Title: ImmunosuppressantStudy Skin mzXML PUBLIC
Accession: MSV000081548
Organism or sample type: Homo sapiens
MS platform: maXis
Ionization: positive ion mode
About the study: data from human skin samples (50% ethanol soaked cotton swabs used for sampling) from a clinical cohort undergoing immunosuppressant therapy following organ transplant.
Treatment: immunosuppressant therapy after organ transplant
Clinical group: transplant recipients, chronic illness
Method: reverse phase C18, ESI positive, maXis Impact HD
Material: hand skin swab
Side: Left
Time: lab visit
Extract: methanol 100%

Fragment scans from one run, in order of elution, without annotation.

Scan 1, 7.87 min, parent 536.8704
m/z | RelativeIntensity
---: | ---:
133.0861 | 404
311.2941 | 10000
312.2972 | 2222

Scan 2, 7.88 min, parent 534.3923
m/z | RelativeIntensity
---: | ---:
311.2937 | 10000
312.2977 | 2097
531.4119 | 458

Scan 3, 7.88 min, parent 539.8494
m/z | RelativeIntensity
---: | ---:
311.2934 | 10000
312.2959 | 3901
313.2968 | 594
377.2102 | 414
421.2435 | 560
537.3750 | 773
539.8475 | 6655

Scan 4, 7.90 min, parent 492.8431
m/z | RelativeIntensity
---: | ---:
311.2940 | 10000
312.2971 | 2316
313.3005 | 443
377.2163 | 434

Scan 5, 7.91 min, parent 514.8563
m/z | RelativeIntensity
---: | ---:
123.1184 | 468
133.0853 | 589
203.1779 | 715
311.2930 | 10000
312.2972 | 1958
377.2126 | 517

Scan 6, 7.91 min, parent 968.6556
m/z | RelativeIntensity
---: | ---:
133.0855 | 147
283.2633 | 116
311.2942 | 1024
312.2956 | 897
313.2983 | 390
964.6972 | 136
965.7082 | 93
968.6565 | 10000

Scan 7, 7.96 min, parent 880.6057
m/z | RelativeIntensity
---: | ---:
133.0880 | 292
177.1164 | 197
221.1394 | 188
283.2643 | 1142
284.2630 | 422
311.2935 | 1675
312.2985 | 836
313.2999 | 408
397.3292 | 227
398.3289 | 160
505.3438 | 181
513.3313 | 153
783.6133 | 134
847.5134 | 137
876.6461 | 146
877.5366 | 195
878.5581 | 160
880.6049 | 10000

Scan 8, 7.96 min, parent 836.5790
m/z | RelativeIntensity
---: | ---:
283.2631 | 338
311.2939 | 831
312.2987 | 547
313.3016 | 324
505.3504 | 257
836.5796 | 10000

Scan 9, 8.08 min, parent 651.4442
m/z | RelativeIntensity
---: | ---:
95.0863 | 747
97.0989 | 793
135.9302 | 732
175.0969 | 762
197.0773 | 1174
211.0912 | 1295
283.2647 | 3521
284.2695 | 975
311.2906 | 4543
333.1802 | 960
395.1996 | 2028
441.3529 | 960
455.3698 | 1189
456.3768 | 747
477.3506 | 991
491.3333 | 808
649.4297 | 3643
651.4433 | 10000

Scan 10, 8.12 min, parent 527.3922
m/z | RelativeIntensity
---: | ---:
88.0484 | 424
107.0884 | 517
109.0655 | 623
135.1072 | 424
148.0582 | 451
151.0709 | 438
151.1110 | 517
169.0346 | 438
191.1068 | 743
193.0855 | 424
209.1194 | 703
219.1784 | 451
221.1552 | 424
353.3037 | 583
399.2529 | 491
473.2145 | 424
524.3615 | 478
527.3914 | 10000

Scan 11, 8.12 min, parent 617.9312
m/z | RelativeIntensity
---: | ---:
89.0618 | 6938
177.1095 | 3374
191.1358 | 3875
225.1623 | 3438
227.1285 | 3562
235.0952 | 3188
283.2609 | 8438
311.2916 | 7188
347.2130 | 2812
348.2140 | 3125
397.3803 | 3313
421.2403 | 3562
427.3529 | 4375
449.3219 | 3438
456.3840 | 3062
597.5615 | 5127
615.4264 | 10000
616.4289 | 3875

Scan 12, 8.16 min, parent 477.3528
m/z | RelativeIntensity
---: | ---:
107.0824 | 921
121.0997 | 1132
131.0618 | 789
135.1178 | 789
137.0564 | 1027
176.9788 | 974
189.0301 | 789
221.1140 | 1079
223.1322 | 789
307.1162 | 842
311.2992 | 1027
359.1386 | 816
373.1573 | 869
379.2628 | 1395
405.2203 | 869
462.3226 | 869
477.3557 | 10000

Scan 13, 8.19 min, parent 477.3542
m/z | RelativeIntensity
---: | ---:
81.0712 | 841
95.0846 | 1182
122.1056 | 682
135.1171 | 750
137.0564 | 750
143.1088 | 750
165.1249 | 728
171.0240 | 909
179.1020 | 728
187.1375 | 932
193.0820 | 682
211.1112 | 818
219.1757 | 841
249.1150 | 682
275.2713 | 682
320.1525 | 750
379.2680 | 818
477.3528 | 10000

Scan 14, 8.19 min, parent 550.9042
m/z | RelativeIntensity
---: | ---:
87.0442 | 3952
89.0617 | 3581
91.0789 | 3147
105.0704 | 3581
115.1116 | 3703
117.0921 | 6914
133.0854 | 8827
173.1530 | 10000
177.1133 | 8335
211.0925 | 4754
227.1295 | 3147
231.1942 | 5000
267.1222 | 3642
313.2195 | 3642
333.1900 | 4569
369.2646 | 4322
377.2183 | 4383
549.3719 | 8025

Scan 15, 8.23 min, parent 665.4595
m/z | RelativeIntensity
---: | ---:
184.0725 | 3721
227.1279 | 1205
283.2625 | 2445
311.2961 | 1796
312.2947 | 1089
383.1382 | 1113
409.2227 | 1530
439.2034 | 3164
440.2066 | 1310
495.2652 | 10000
496.2688 | 2028
497.2747 | 765
551.3264 | 5190
552.3300 | 3313
607.3886 | 2491
662.4603 | 881
663.4615 | 3499
665.4570 | 6211

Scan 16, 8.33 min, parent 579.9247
m/z | RelativeIntensity
---: | ---:
117.0900 | 2974
173.1538 | 10000
233.1746 | 3621
283.2579 | 2500
313.1965 | 2673
332.2063 | 2585
339.3233 | 2500
371.2430 | 4312
372.2389 | 3706
387.2746 | 3062
428.3058 | 2241
429.2886 | 3318
451.3093 | 2156
485.3382 | 3535
487.3286 | 2803
505.3265 | 2457
543.3876 | 2500
577.4078 | 5000

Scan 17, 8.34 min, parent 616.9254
m/z | RelativeIntensity
---: | ---:
89.0615 | 554
133.0898 | 681
145.0988 | 589
179.0699 | 762
209.1289 | 601
261.1451 | 577
311.2905 | 577
333.1679 | 1016
335.1800 | 1339
339.3251 | 10000
340.3282 | 2656
361.1976 | 935
409.3475 | 612
411.3498 | 589
427.3598 | 786
582.4016 | 1039
614.4323 | 2886
614.9343 | 3499

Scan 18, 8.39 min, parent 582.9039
m/z | RelativeIntensity
---: | ---:
117.0921 | 487
121.1078 | 335
125.0955 | 343
151.1162 | 358
167.1070 | 380
173.1534 | 974
183.1037 | 426
197.1164 | 343
311.2159 | 479
311.2976 | 578
313.1879 | 434
331.1512 | 380
351.2046 | 411
389.2502 | 594
429.2842 | 365
563.3610 | 396
581.3964 | 457
582.9032 | 10000

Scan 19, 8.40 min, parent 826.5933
m/z | RelativeIntensity
---: | ---:
167.1082 | 1350
177.1121 | 3857
183.1029 | 1295
227.1290 | 1212
275.2013 | 1350
283.1764 | 1377
283.2610 | 10000
284.2643 | 3086
311.2938 | 9282
312.2963 | 2231
327.2174 | 1322
377.2154 | 1984
399.2369 | 1460
423.3272 | 3416
424.3250 | 1322
442.2361 | 1295
823.5622 | 1267
824.5721 | 2039

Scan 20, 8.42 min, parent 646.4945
m/z | RelativeIntensity
---: | ---:
103.0732 | 933
227.1300 | 1210
284.2632 | 1250
311.2944 | 1746
312.3052 | 1191
317.1733 | 853
347.2165 | 1330
348.2191 | 1884
363.2203 | 913
377.2135 | 933
387.2128 | 972
389.2003 | 972
391.2638 | 972
441.2149 | 873
643.4666 | 1686
644.4370 | 1111
644.4779 | 1111
646.4925 | 10000

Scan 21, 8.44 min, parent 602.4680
m/z | RelativeIntensity
---: | ---:
97.0637 | 2095
107.0492 | 1507
115.1169 | 1764
199.1500 | 1948
213.1644 | 1433
253.1920 | 1470
283.2635 | 3382
284.2689 | 1691
311.2928 | 3823
312.2992 | 2132
343.1842 | 1691
345.2018 | 8528
346.2102 | 2536
393.3520 | 2316
411.3571 | 5477
533.3703 | 1581
599.4362 | 2389
602.4666 | 10000

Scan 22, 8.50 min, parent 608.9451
m/z | RelativeIntensity
---: | ---:
115.1110 | 3562
116.1130 | 1403
117.0912 | 3655
151.1114 | 1609
173.1526 | 10000
231.1950 | 3447
283.2629 | 5723
284.2656 | 1356
289.2404 | 1403
311.2213 | 2827
311.2917 | 6343
323.1779 | 1448
369.2600 | 2759
371.2371 | 2620
503.3578 | 1356
563.3771 | 1426
605.4310 | 1379
606.3948 | 1702

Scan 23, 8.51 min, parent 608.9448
m/z | RelativeIntensity
---: | ---:
115.1129 | 5894
117.0916 | 4856
173.1531 | 9478
174.1572 | 2369
175.1339 | 2196
231.1943 | 5029
233.1758 | 4365
283.2625 | 9595
311.2929 | 10000
312.2164 | 2139
369.2591 | 2803
371.2365 | 3064
387.2789 | 2399
427.3028 | 2081
429.2821 | 4451
505.3375 | 2573
561.3946 | 1936
606.4428 | 2688

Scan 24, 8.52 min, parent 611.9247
m/z | RelativeIntensity
---: | ---:
115.1111 | 468
117.0905 | 328
161.0959 | 206
173.1528 | 674
174.1574 | 310
231.1989 | 265
283.2637 | 1341
284.2677 | 268
311.2168 | 247
311.2939 | 903
312.2994 | 307
313.1989 | 194
369.2636 | 298
371.2417 | 292
411.3607 | 301
543.3800 | 203
609.4481 | 215
611.9240 | 10000

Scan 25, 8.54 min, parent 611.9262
m/z | RelativeIntensity
---: | ---:
109.0663 | 223
115.1134 | 257
173.1526 | 479
174.1612 | 207
231.1962 | 232
283.2628 | 1369
284.2651 | 383
311.2208 | 213
311.2948 | 1187
312.2983 | 294
313.1889 | 198
411.3631 | 232
427.3617 | 312
429.2846 | 244
445.3132 | 207
505.3344 | 189
610.4017 | 300
611.9251 | 10000

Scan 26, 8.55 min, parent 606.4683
m/z | RelativeIntensity
---: | ---:
115.1128 | 3875
117.0925 | 3079
173.1556 | 10000
175.1356 | 2007
231.1953 | 1765
283.2603 | 3633
311.2177 | 1765
311.2968 | 3911
312.2955 | 1799
323.1776 | 1869
369.2600 | 2629
429.2863 | 1973
485.3455 | 3530
487.3230 | 2214
561.3934 | 2007
603.4215 | 2871
604.4205 | 2698
604.9200 | 2837

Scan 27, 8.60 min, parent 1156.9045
m/z | RelativeIntensity
---: | ---:
283.2637 | 9419
284.2660 | 2083
311.2949 | 10000
312.2977 | 2690
327.2888 | 490
1156.9028 | 2402

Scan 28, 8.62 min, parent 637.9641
m/z | RelativeIntensity
---: | ---:
115.0739 | 4546
115.1128 | 3393
117.0910 | 5273
173.1516 | 8728
175.1302 | 2484
211.0931 | 6240
225.0693 | 2848
227.0889 | 4242
231.1973 | 4787
311.2901 | 4909
369.2579 | 3878
371.2426 | 3756
411.3654 | 2848
563.3749 | 3029
634.4402 | 3090
635.3611 | 2484
635.4495 | 10000
636.4546 | 5877

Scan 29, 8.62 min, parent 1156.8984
m/z | RelativeIntensity
---: | ---:
283.2628 | 10000
284.2655 | 1818
311.2941 | 9790
312.2974 | 2474
1156.8972 | 1704

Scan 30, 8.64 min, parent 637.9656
m/z | RelativeIntensity
---: | ---:
115.1131 | 3079
117.0933 | 2111
173.1524 | 10000
211.0933 | 1384
225.0740 | 2249
231.1930 | 2474
233.1751 | 1852
311.2155 | 1643
313.1990 | 1522
369.2589 | 1436
371.2395 | 1937
427.3053 | 1539
429.2835 | 1626
445.3083 | 1418
485.3476 | 1575
487.3199 | 1643
563.3830 | 1367
635.4526 | 3633

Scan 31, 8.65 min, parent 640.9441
m/z | RelativeIntensity
---: | ---:
95.0855 | 117
115.1132 | 127
117.0864 | 216
173.1520 | 546
197.0785 | 121
209.0787 | 164
231.1965 | 272
284.2657 | 143
369.2613 | 216
371.2392 | 190
411.3622 | 130
429.2832 | 168
485.3422 | 136
487.3241 | 179
545.3572 | 134
637.4483 | 168
638.4460 | 162
640.9451 | 10000

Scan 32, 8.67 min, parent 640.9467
m/z | RelativeIntensity
---: | ---:
115.1119 | 104
117.0909 | 129
173.1538 | 572
209.0729 | 95
211.0937 | 96
231.1975 | 173
283.2648 | 88
311.2155 | 143
313.2002 | 107
369.2611 | 173
371.2419 | 230
387.2686 | 100
445.3169 | 94
485.3484 | 109
503.3595 | 125
543.3878 | 134
621.4144 | 107
640.9470 | 10000

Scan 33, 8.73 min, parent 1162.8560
m/z | RelativeIntensity
---: | ---:
125.1340 | 246
283.2613 | 4076
284.2643 | 1551
285.2651 | 348
311.2930 | 2443
312.2955 | 2176
313.2981 | 1139
327.2806 | 262
356.3136 | 230
679.4657 | 273
1157.9076 | 294
1158.7404 | 262
1158.9131 | 867
1159.7590 | 257
1159.9093 | 700
1160.7498 | 235
1160.9230 | 262
1162.8563 | 10000

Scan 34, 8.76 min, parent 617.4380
m/z | RelativeIntensity
---: | ---:
149.0606 | 304
159.1159 | 416
227.1299 | 376
284.2640 | 383
305.1664 | 343
331.1494 | 1161
332.1556 | 403
333.1665 | 3030
334.1691 | 601
334.3632 | 323
335.1822 | 469
361.1993 | 620
363.2165 | 337
393.3517 | 601
411.3513 | 363
615.4235 | 1215
615.5764 | 403
617.4374 | 10000

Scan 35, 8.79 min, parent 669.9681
m/z | RelativeIntensity
---: | ---:
115.1115 | 182
117.0928 | 301
173.1528 | 572
174.1572 | 197
231.1943 | 402
311.2961 | 309
367.3557 | 185
411.3622 | 554
412.3638 | 192
413.2640 | 195
415.2084 | 202
417.2244 | 529
427.3020 | 243
429.2871 | 296
666.9617 | 344
667.4740 | 213
668.4655 | 228
669.9677 | 10000

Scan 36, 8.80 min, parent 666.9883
m/z | RelativeIntensity
---: | ---:
115.1126 | 3408
117.0907 | 2930
173.1537 | 10000
174.1569 | 1213
175.1315 | 1295
185.1381 | 1237
231.1956 | 4097
233.1739 | 1365
283.2623 | 3384
289.2372 | 1797
311.2223 | 1656
369.2623 | 1412
371.2385 | 2450
387.2735 | 1750
427.2995 | 1564
429.2799 | 1494
447.2939 | 1225
601.4278 | 1249

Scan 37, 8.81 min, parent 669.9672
m/z | RelativeIntensity
---: | ---:
115.1144 | 150
173.1544 | 687
174.1596 | 142
231.1967 | 238
311.2919 | 163
313.2032 | 133
317.1710 | 205
361.2325 | 123
369.2588 | 188
371.2413 | 194
387.2764 | 186
411.3618 | 147
417.2240 | 239
429.2879 | 126
430.2824 | 144
545.3656 | 126
667.4595 | 151
669.9668 | 10000

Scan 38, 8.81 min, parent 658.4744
m/z | RelativeIntensity
---: | ---:
115.1123 | 9282
117.0905 | 4375
173.1533 | 10000
174.1572 | 2219
255.1587 | 2281
311.2197 | 2656
371.2381 | 2720
401.2292 | 4844
403.2376 | 3093
427.2972 | 2593
429.2821 | 3718
467.3771 | 3345
487.3282 | 2781
543.3909 | 3281
655.4448 | 3281
656.4539 | 2876
656.6053 | 2969
658.4753 | 2406

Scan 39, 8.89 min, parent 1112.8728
m/z | RelativeIntensity
---: | ---:
283.2625 | 10000
284.2663 | 1721
311.2942 | 9702
312.2974 | 2212
1112.8741 | 1893

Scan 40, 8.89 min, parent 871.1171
m/z | RelativeIntensity
---: | ---:
117.0920 | 780
157.1241 | 773
175.1318 | 995
233.1762 | 713
284.2664 | 444
311.2942 | 10000
312.2955 | 2267
313.3029 | 531
331.2067 | 666
389.2576 | 585
421.2402 | 491
447.2927 | 740
505.3339 | 982
561.4131 | 558
621.4201 | 598
795.5475 | 498
868.6189 | 1009
869.5819 | 578

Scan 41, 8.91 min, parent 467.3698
m/z | RelativeIntensity
---: | ---:
131.1028 | 78
136.9048 | 73
193.1201 | 63
207.1341 | 73
242.2943 | 92
335.2743 | 82
365.2327 | 80
393.2738 | 87
393.3330 | 1245
394.3385 | 371
395.3456 | 53
429.0521 | 78
467.3695 | 10000

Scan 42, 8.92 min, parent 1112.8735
m/z | RelativeIntensity
---: | ---:
283.2628 | 10000
284.2663 | 2445
311.2941 | 9727
312.2986 | 2040
313.3026 | 479
1112.8743 | 2089

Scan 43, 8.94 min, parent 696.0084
m/z | RelativeIntensity
---: | ---:
115.1121 | 6602
116.1149 | 1530
117.0895 | 2917
173.1535 | 10000
175.1335 | 2274
231.1953 | 5410
283.2650 | 2776
311.2207 | 2153
311.2936 | 3018
369.2620 | 2695
371.2425 | 2334
429.2825 | 3279
445.3163 | 1831
561.3924 | 1489
679.4585 | 1731
693.4616 | 1931
693.5013 | 3118
694.4791 | 1589

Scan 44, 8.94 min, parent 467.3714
m/z | RelativeIntensity
---: | ---:
101.0675 | 568
127.1116 | 568
177.0903 | 728
184.8899 | 728
242.2512 | 533
315.8026 | 533
393.3362 | 1918
408.2248 | 568
447.2321 | 355
465.2549 | 781
467.3713 | 10000

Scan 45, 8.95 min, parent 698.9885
m/z | RelativeIntensity
---: | ---:
115.1118 | 271
117.0916 | 147
173.1539 | 711
369.2595 | 231
371.2381 | 318
415.2128 | 141
417.2233 | 451
427.3005 | 166
429.2832 | 141
445.2540 | 170
485.3409 | 151
543.3917 | 140
545.3964 | 131
564.3775 | 153
603.4155 | 188
679.4594 | 188
697.4704 | 165
698.9888 | 10000

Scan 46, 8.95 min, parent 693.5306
m/z | RelativeIntensity
---: | ---:
115.1131 | 3479
117.0922 | 4412
173.1534 | 10000
174.1554 | 1637
175.1332 | 2279
231.1943 | 5356
233.1731 | 2181
311.2171 | 1018
311.2950 | 2169
369.2613 | 2255
371.2385 | 1455
379.2441 | 1176
429.2805 | 2181
485.3472 | 1503
679.4563 | 1613
690.5109 | 1539
691.5007 | 2218
693.5206 | 1164

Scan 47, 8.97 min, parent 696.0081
m/z | RelativeIntensity
---: | ---:
115.1115 | 3508
117.0914 | 1373
173.1539 | 10000
174.1565 | 781
175.1341 | 748
231.1956 | 5151
233.1731 | 1172
311.2917 | 1300
359.2212 | 848
369.2599 | 1609
371.2428 | 1873
387.2715 | 1394
427.3018 | 983
429.2796 | 2404
438.2874 | 781
445.3126 | 1057
659.4731 | 815
679.4585 | 1381

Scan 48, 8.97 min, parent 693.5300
m/z | RelativeIntensity
---: | ---:
101.0974 | 1082
115.1127 | 3684
117.0927 | 4016
173.1533 | 10000
175.1340 | 1284
231.1963 | 1886
233.1725 | 1683
371.2417 | 1537
377.2354 | 878
387.2741 | 1528
427.3022 | 1033
429.2858 | 1284
445.3116 | 903
487.3179 | 1586
503.3530 | 919
679.4598 | 1333
690.4974 | 992
691.5131 | 3342

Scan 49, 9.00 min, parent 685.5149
m/z | RelativeIntensity
---: | ---:
115.1125 | 3384
117.0902 | 1787
173.1529 | 4399
231.1974 | 1306
233.1726 | 1649
297.2767 | 1804
311.2937 | 3643
361.2336 | 1323
371.2429 | 1255
401.2270 | 10000
402.2332 | 4399
403.2072 | 1460
403.2447 | 1804
429.2620 | 6030
485.3476 | 1272
487.3187 | 1272
601.4216 | 1409
683.4814 | 3438

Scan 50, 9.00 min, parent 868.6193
m/z | RelativeIntensity
---: | ---:
311.2940 | 10000
312.2963 | 2715
868.6178 | 508

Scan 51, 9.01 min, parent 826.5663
m/z | RelativeIntensity
---: | ---:
87.0459 | 687
133.0891 | 812
167.1420 | 765
191.0998 | 828
267.2662 | 875
283.2571 | 1094
284.2624 | 672
311.2932 | 10000
312.2938 | 4673
317.1732 | 719
375.2153 | 687
443.2816 | 812
569.3323 | 703
611.3062 | 656
764.5543 | 734
823.5396 | 797
823.5867 | 906
826.5663 | 3218

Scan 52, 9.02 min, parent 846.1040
m/z | RelativeIntensity
---: | ---:
311.2939 | 10000
312.2971 | 2473

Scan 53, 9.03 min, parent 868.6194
m/z | RelativeIntensity
---: | ---:
87.0446 | 480
311.2932 | 10000
312.2964 | 2668
313.2971 | 413
868.6163 | 441

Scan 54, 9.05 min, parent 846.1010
m/z | RelativeIntensity
---: | ---:
311.2929 | 10000
312.2967 | 2317

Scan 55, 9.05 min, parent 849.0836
m/z | RelativeIntensity
---: | ---:
311.2935 | 10000
312.2962 | 2559
313.2993 | 417
421.2357 | 449
846.5969 | 604
849.0809 | 2712

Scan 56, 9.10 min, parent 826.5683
m/z | RelativeIntensity
---: | ---:
309.2785 | 413
311.2937 | 10000
312.2965 | 2764
313.3008 | 555
826.5687 | 3230

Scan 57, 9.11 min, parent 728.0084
m/z | RelativeIntensity
---: | ---:
115.1108 | 346
117.0901 | 303
173.1545 | 978
185.1343 | 198
231.1936 | 476
289.2380 | 269
311.2173 | 240
369.2590 | 250
371.2386 | 291
387.2682 | 191
429.2779 | 226
487.3204 | 141
561.3902 | 128
717.5162 | 131
725.5336 | 205
725.5933 | 427
726.4985 | 157
728.0069 | 10000

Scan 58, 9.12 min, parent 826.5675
m/z | RelativeIntensity
---: | ---:
311.2938 | 10000
312.2967 | 3103
313.2994 | 701
377.2133 | 586
826.5695 | 3638

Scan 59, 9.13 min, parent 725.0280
m/z | RelativeIntensity
---: | ---:
115.1118 | 4941
117.0913 | 3418
173.1530 | 10000
174.1573 | 1741
185.1334 | 1702
227.1962 | 1586
231.1948 | 3843
233.1736 | 2390
283.2643 | 1345
289.2339 | 1663
347.2744 | 975
369.2629 | 2289
371.2391 | 1539
387.2707 | 1508
429.2804 | 1694
445.3099 | 1075
487.3235 | 1639
721.5555 | 836

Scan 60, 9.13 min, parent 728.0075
m/z | RelativeIntensity
---: | ---:
115.1122 | 301
117.0909 | 146
173.1538 | 656
174.1569 | 162
185.1346 | 185
214.1550 | 188
231.1933 | 358
255.1567 | 148
289.2367 | 216
313.1960 | 227
369.2610 | 213
371.2412 | 256
387.2720 | 209
429.2814 | 403
487.3207 | 142
725.5837 | 239
726.4820 | 259
728.0077 | 10000
